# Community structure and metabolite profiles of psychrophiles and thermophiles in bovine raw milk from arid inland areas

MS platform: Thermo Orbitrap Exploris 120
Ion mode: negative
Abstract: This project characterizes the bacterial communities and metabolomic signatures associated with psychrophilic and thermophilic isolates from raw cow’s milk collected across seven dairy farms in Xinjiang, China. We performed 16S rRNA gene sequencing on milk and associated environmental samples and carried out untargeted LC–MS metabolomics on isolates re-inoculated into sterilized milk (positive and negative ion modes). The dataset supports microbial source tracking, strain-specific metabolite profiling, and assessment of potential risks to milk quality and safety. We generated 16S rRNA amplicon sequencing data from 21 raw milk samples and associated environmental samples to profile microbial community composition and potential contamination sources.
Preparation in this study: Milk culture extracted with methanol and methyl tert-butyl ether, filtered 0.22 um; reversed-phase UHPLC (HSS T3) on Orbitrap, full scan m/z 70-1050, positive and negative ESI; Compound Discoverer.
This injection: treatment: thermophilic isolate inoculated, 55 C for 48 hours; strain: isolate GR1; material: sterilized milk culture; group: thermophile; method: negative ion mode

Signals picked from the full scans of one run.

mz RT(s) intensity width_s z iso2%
126.0313 27 1.4e4 8 - -
492.9024 27 1.3e4 8 - -
132.9238 28 2.5e4 25 - -
173.0560 28 2.3e4 3 - -
194.9247 28 1.7e4 2 - -
256.2369 28 1.3e4 6 - -
174.9478 28 1.2e4 17 - -
271.8972 28 1.2e4 17 - -
364.8900 29 1.4e4 19 - -
326.9093 29 1.2e4 17 - -
116.9343 29 2.0e4 15 - -
144.9238 29 1.3e4 9 - -
101.0248 30 1.3e5 8 - -
118.9272 30 8.1e4 13 - -
348.0125 30 3.4e4 36 - -
312.0957 30 1.4e4 7 - -
173.0361 30 1.6e4 8 - -
330.9992 31 3.2e4 34 - -
182.0101 31 1.3e4 13 - -
164.0357 31 1.2e4 11 - -
210.9723 32 1.2e4 3 - -
101.0247 32 1.2e5 4 - -
173.0559 32 2.4e4 6 - -
186.0777 32 1.4e4 4 - -
129.0561 33 1.4e5 10 - -
476.8929 33 1.2e4 12 - -
255.9687 33 1.2e4 18 - -
144.0458 34 1.2e4 23 - -
173.0556 34 2.5e4 3 - -
115.9211 34 1.2e4 23 - -
246.8870 34 1.5e4 31 - -
194.9214 35 2.7e4 9 - -
173.0358 35 1.4e4 3 - -
194.8908 35 2.7e4 3 - -
341.1097 37 1.3e4 8 - -
322.8875 37 1.2e4 15 - -
140.9864 37 2.3e4 18 - -
155.9472 37 1.5e4 2 - -
146.9237 37 1.3e4 16 - -
287.9121 37 1.4e4 7 - -
173.0559 38 2.5e4 6 - -
112.9867 38 6.2e4 2 - -
303.0043 38 1.4e4 13 - -
173.0361 38 1.8e4 3 - -
220.9606 38 1.3e4 13 - -
129.0561 39 1.5e5 9 - -
114.9344 39 1.2e5 5 - -
173.0496 39 3.7e4 2 - -
272.8910 39 2.7e4 2 - -
100.9339 39 3.7e4 12 - -
112.9375 39 1.2e5 1 - -
112.9376 40 1.8e5 2 - -
172.9391 40 3.4e4 2 - -
168.9817 40 2.7e4 2 - -
138.9711 40 2.5e4 3 - -
214.9497 40 2.0e4 22 - -
184.9588 41 2.9e4 3 - -
158.0461 41 1.2e4 2 - -
216.8542 41 1.7e5 37 - -
315.0216 41 1.8e4 33 - -
125.0360 42 1.3e4 25 - -
194.9247 42 1.3e4 2 - -
271.8973 42 1.2e4 10 - -
273.8918 42 1.6e5 29 - -
173.0362 42 1.7e4 3 - -
468.8925 42 1.5e4 3 - -
492.9023 42 1.3e4 4 - -
394.8684 42 1.9e4 4 - -
503.1295 43 7.7e4 3 - -
349.0073 43 4.1e4 2 - -
220.9566 43 3.5e4 3 - -
411.1151 43 2.5e4 3 - -
286.9125 43 9.3e4 2 - -
430.8340 43 7.4e4 1 - -
255.8228 43 1.7e5 1 - -
428.9801 43 1.3e5 2 - -
144.9779 43 5.6e4 2 - -
430.9764 43 3.5e4 1 - -
356.8479 43 3.3e4 1 - -
142.9792 43 2.7e4 1 - -
222.9525 43 2.6e4 1 - -
366.8853 44 1.9e5 2 - -
374.8601 44 1.9e5 1 1 -
258.9192 44 1.8e5 2 - -
312.8984 44 1.6e5 2 1 -
276.8858 44 1.0e5 1 - -
352.8672 44 1.0e5 2 - -
380.8485 44 8.3e4 1 - -
372.8744 44 7.3e4 1 - -
284.9156 44 6.9e4 2 - -
277.8751 44 6.6e4 2 - -
278.8717 44 5.8e4 1 - -
200.8931 44 5.8e4 2 - -
296.8835 44 4.6e4 1 - -
296.8931 44 3.6e4 2 - -
241.9083 44 3.0e4 1 - -
390.8297 44 2.6e4 2 - -
259.9190 44 2.6e4 1 - -
213.8801 44 2.1e5 2 - -
199.8054 44 2.0e5 3 - -
180.9413 44 1.8e5 1 - -
122.9698 44 1.8e5 1 - -
255.9266 44 1.8e5 1 - -
216.9193 44 1.7e5 1 - -
179.9449 44 1.7e5 1 - -
354.8636 44 1.3e5 1 - -
298.8790 44 1.1e5 1 - -
257.9225 44 9.8e4 2 - -
177.9035 44 9.3e4 3 - -
158.9389 44 8.7e4 1 - -
295.8963 44 8.1e4 1 - -
289.9079 44 7.3e4 2 - -
224.9479 44 6.8e4 1 - -
215.8772 44 6.0e4 2 - -
282.9207 44 5.6e4 2 - -
260.9144 44 5.3e4 1 - -
275.8888 44 4.8e4 1 - -
332.9919 44 4.6e4 1 - -
202.9461 44 4.5e4 3 - -
174.8400 44 4.0e4 2 - -
172.8430 44 3.1e4 2 - -
270.8978 44 2.8e4 1 - -
245.0437 44 2.6e4 1 - -
155.0467 44 2.1e4 3 - -
149.0462 44 2.0e4 3 - -
186.0773 44 1.9e4 2 - -
276.9323 44 2.1e5 1 - -
232.8016 44 2.1e5 1 - -
231.8033 44 2.1e5 1 - -
312.9092 44 2.0e5 2 1 57
233.8005 44 1.9e5 1 - -
165.8377 44 1.9e5 2 - -
213.9260 44 1.9e5 1 - -
156.9433 44 1.8e5 2 - -
153.8690 44 1.8e5 2 - -
259.0134 44 1.8e5 2 - -
163.8407 44 1.7e5 2 - -
228.8043 44 1.7e5 1 - -
212.1045 44 1.7e5 1 - -
248.9710 44 1.6e5 1 - -
329.9234 44 1.6e5 1 - -
356.9160 44 1.5e5 1 1 47
130.8896 44 1.4e5 1 - -
260.8399 44 1.3e5 1 - -
155.8660 44 1.3e5 2 - -
128.8925 44 1.3e5 1 - -
267.0727 44 1.3e5 1 - -
132.0306 44 1.2e5 1 - -
421.0665 44 1.2e5 2 - -
146.8671 44 1.2e5 2 - -
197.9584 44 1.1e5 1 - -
202.0724 44 1.0e5 1 - -
251.9459 44 9.3e4 1 - -
215.9226 44 8.7e4 1 - -
394.8782 44 8.2e4 1 - -
262.8366 44 8.0e4 1 - -
447.0921 44 7.9e4 2 - -
259.8351 44 7.6e4 1 - -
333.9034 44 7.4e4 2 - -
216.9653 44 7.3e4 1 - -
253.9421 44 7.0e4 1 - -
234.9313 44 6.9e4 1 - -
200.9507 44 6.2e4 2 - -
211.9306 44 6.0e4 2 - -
311.9129 44 5.9e4 2 - -
216.0881 44 5.6e4 1 - -
132.8867 44 5.4e4 1 - -
351.0026 44 4.9e4 1 - -
172.9891 44 4.7e4 1 - -
306.8577 44 4.7e4 2 - -
275.9359 44 4.6e4 1 - -
308.0995 44 4.4e4 2 - -
302.9283 44 4.4e4 1 - -
380.9065 44 4.2e4 1 - -
277.0602 44 3.8e4 1 - -
443.1417 44 3.6e4 2 - -
412.9237 44 3.4e4 2 - -
174.0414 44 3.4e4 1 - -
250.9669 44 3.4e4 1 - -
295.8857 44 3.3e4 1 - -
280.9251 44 3.2e4 2 - -
148.8641 44 3.2e4 2 - -
429.1260 44 3.2e4 2 - -
144.0669 44 3.0e4 2 - -
311.8565 44 3.0e4 1 - -
204.8260 44 2.9e4 1 - -
277.9319 44 2.8e4 1 - -
173.0823 44 2.8e4 3 - -
170.8294 44 2.8e4 1 - -
156.8956 44 2.7e4 2 - -
301.9325 44 2.6e4 1 - -
175.0615 44 2.5e4 1 - -
156.8660 44 2.4e4 1 - -
196.8551 44 2.3e4 1 - -
297.0834 44 2.2e4 2 - -
111.0091 44 2.2e4 3 - -
410.9244 44 2.1e4 2 - -
118.8998 44 2.1e4 4 - -
166.0513 44 2.1e4 2 - -
462.0939 44 2.0e4 2 - -
